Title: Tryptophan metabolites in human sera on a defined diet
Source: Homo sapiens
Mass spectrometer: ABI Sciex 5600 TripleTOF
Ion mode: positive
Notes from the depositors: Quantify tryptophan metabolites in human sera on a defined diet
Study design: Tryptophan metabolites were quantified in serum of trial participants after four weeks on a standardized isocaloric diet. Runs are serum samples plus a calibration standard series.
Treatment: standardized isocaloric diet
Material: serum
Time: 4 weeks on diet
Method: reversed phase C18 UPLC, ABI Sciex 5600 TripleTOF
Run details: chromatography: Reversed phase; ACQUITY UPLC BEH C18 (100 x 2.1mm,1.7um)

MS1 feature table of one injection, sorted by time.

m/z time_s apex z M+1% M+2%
332.315 667 6.0e2 - - -
297.292 667 5.7e2 - - -
427.242 667 2.9e2 - - -
344.280 667 2.7e2 - - -
208.965 667 2.1e2 - - -
249.174 667 1.9e2 - - -
84.003 667 1.7e2 - - -
387.246 667 1.6e2 - - -
236.963 667 1.4e2 - - -
317.183 667 1.4e2 - - -
136.124 667 1.3e2 - - -
255.184 667 1.2e2 - - -
281.167 667 1.2e2 - - -
90.514 667 1.1e2 - - -
94.973 667 1.1e2 - - -
163.090 667 9.7e1 - - -
368.343 667 7.3e1 - - -
132.015 667 7.1e1 - - -
151.089 667 5.3e1 - - -
185.134 669 2.7e2 - - -
84.966 669 2.2e2 - - -
163.126 669 1.9e2 - - -
234.005 669 1.4e2 - - -
177.072 669 1.2e2 - - -
157.137 669 1.0e2 - - -
147.127 669 9.9e1 - - -
240.221 672 2.9e2 - - -
384.340 672 1.4e2 - - -
159.978 672 1.2e2 - - -
213.170 676 5.8e2 - - -
368.281 676 4.4e2 - - -
389.294 676 4.4e2 - - -
353.286 676 3.3e2 - - -
277.170 676 2.8e2 - - -
371.358 676 2.2e2 - - -
207.195 676 1.9e2 - - -
357.343 676 1.3e2 - - -
274.303 676 1.0e2 - - -
363.217 676 8.4e1 - - -
181.141 676 6.8e1 - - -
366.181 676 6.0e1 - - -
353.232 681 5.6e2 - - -
237.172 681 4.0e2 - - -
207.159 681 3.1e2 - - -
55.012 681 2.8e2 - - -
327.117 681 1.2e2 - - -
188.073 681 9.9e1 - - -
197.174 681 9.5e1 - - -
153.105 681 8.9e1 - - -
61.011 681 8.7e1 - - -
142.979 681 8.7e1 - - -
85.001 681 5.7e1 - - -
187.078 683 3.7e2 - - -
267.186 683 3.4e2 - - -
344.315 683 3.3e2 - - -
367.340 683 2.8e2 - - -
314.301 683 2.4e2 - - -
295.279 683 2.0e2 - - -
231.200 683 1.8e2 - - -
107.094 683 1.5e2 - - -
155.017 683 7.4e1 - - -
74.065 685 6.0e1 - - -
219.196 688 5.3e2 - - -
416.261 688 3.9e2 - - -
161.149 688 3.7e2 - - -
290.241 688 3.3e2 - - -
165.105 688 2.5e2 - - -
309.201 690 3.1e2 - - -
269.203 690 1.7e2 - - -
287.216 690 1.1e2 - - -
427.281 692 4.3e2 - - -
355.211 692 3.5e2 - - -
409.196 692 1.8e2 - - -
478.354 692 1.8e2 - - -
427.209 692 1.4e2 - - -
351.343 692 1.3e2 - - -
339.301 692 1.2e2 - - -
359.243 692 9.6e1 - - -
411.277 692 9.6e1 - - -
359.336 692 7.1e1 - - -
56.053 695 4.1e2 - - -
143.119 695 4.9e1 - - -
295.274 697 3.1e2 - - -
223.156 697 2.6e2 - - -
273.198 697 2.3e2 - - -
384.253 697 2.1e2 - - -
270.306 697 2.1e2 - - -
181.102 697 1.9e2 - - -
231.201 697 1.9e2 - - -
325.199 697 1.7e2 - - -
137.109 697 1.6e2 - - -
263.191 697 1.5e2 - - -
419.367 697 1.4e2 - - -
179.123 697 1.3e2 - - -
199.115 697 1.0e2 - - -
163.090 697 6.2e1 - - -
121.112 697 6.2e1 - - -
353.196 697 5.6e1 - - -
323.218 699 4.0e2 - - -
367.266 699 1.9e2 - - -
403.275 699 1.6e2 - - -
387.281 699 1.5e2 - - -
239.263 699 8.9e1 - - -
401.300 702 3.4e2 - - -
364.253 702 2.5e2 - - -
413.352 702 2.5e2 - - -
380.317 702 1.6e2 - - -
352.350 702 1.6e2 - - -
133.114 702 1.4e2 - - -
244.218 702 1.3e2 - - -
214.201 702 9.9e1 - - -
153.141 704 2.8e2 - - -
135.128 704 1.4e2 - - -
239.189 704 1.2e2 - - -
397.228 706 3.9e2 - - -
261.248 706 3.6e2 - - -
301.105 706 3.4e2 - - -
205.107 706 2.7e2 - - -
211.154 706 2.6e2 - - -
266.180 706 2.5e2 - - -
292.219 706 2.1e2 - - -
97.973 706 1.5e2 - - -
236.963 706 1.1e2 - - -
172.149 706 1.1e2 - - -
197.173 706 9.8e1 - - -
224.194 706 6.9e1 - - -
295.183 708 3.0e2 - - -
329.232 708 2.5e2 - - -
293.207 708 1.3e2 - - -
285.096 713 4.8e2 - - -
139.124 713 3.3e2 - - -
413.261 713 1.6e2 - - -
389.306 713 1.2e2 - - -
422.316 713 9.7e1 - - -
115.084 713 9.3e1 - - -
381.354 715 4.7e2 - - -
115.974 715 4.6e2 - - -
351.293 715 4.0e2 - - -
186.975 715 3.8e2 - - -
241.280 715 3.7e2 - - -
97.962 715 3.7e2 - - -
441.301 715 3.6e2 - - -
321.199 715 3.6e2 - - -
330.237 715 3.4e2 - - -
130.062 715 3.3e2 - - -
187.078 715 2.9e2 - - -
224.092 715 2.0e2 - - -
295.221 715 9.2e1 - - -
381.233 718 1.7e2 - - -
240.219 720 5.6e2 - - -
368.281 720 5.5e2 - - -
255.186 720 4.6e2 - - -
300.176 720 3.6e2 - - -
459.310 720 2.3e2 - - -
305.196 720 2.1e2 - - -
393.342 720 1.8e2 - - -
266.201 720 1.5e2 - - -
195.157 720 1.4e2 - - -
249.212 720 8.6e1 - - -
478.350 722 3.9e2 - - -
279.261 722 3.6e2 - - -
370.298 722 2.4e2 - - -
327.113 722 1.2e2 - - -
239.264 722 1.2e2 - - -
381.319 722 8.2e1 - - -
316.173 722 7.7e1 - - -
275.214 725 4.7e2 - - -
499.307 725 3.6e2 - - -
338.234 725 2.7e2 - - -
359.337 725 2.3e2 - - -
279.124 725 2.2e2 - - -
337.237 725 1.6e2 - - -
395.248 725 1.4e2 - - -
151.125 725 1.3e2 - - -
307.222 725 1.3e2 - - -
410.278 725 1.3e2 - - -
345.208 725 1.1e2 - - -
237.134 725 1.1e2 - - -
325.198 727 5.2e2 - - -
367.251 727 2.7e2 - - -
149.108 727 2.6e2 - - -
339.215 727 2.4e2 - - -
470.339 727 2.1e2 - - -
333.205 727 1.9e2 - - -
364.249 727 1.3e2 - - -
393.260 727 1.2e2 - - -
79.027 727 8.3e1 - - -
103.964 727 7.5e1 - - -
441.297 729 2.7e2 1 46 -
239.113 729 2.2e2 - - -
239.187 729 2.0e2 - - -
305.190 731 3.4e2 - - -
375.280 731 2.2e2 - - -
273.199 731 1.7e2 - - -
249.137 731 1.4e2 - - -
373.350 731 1.3e2 - - -
221.138 731 1.1e2 - - -
97.962 731 1.0e2 - - -
462.332 734 4.4e2 - - -
191.126 734 4.4e2 - - -
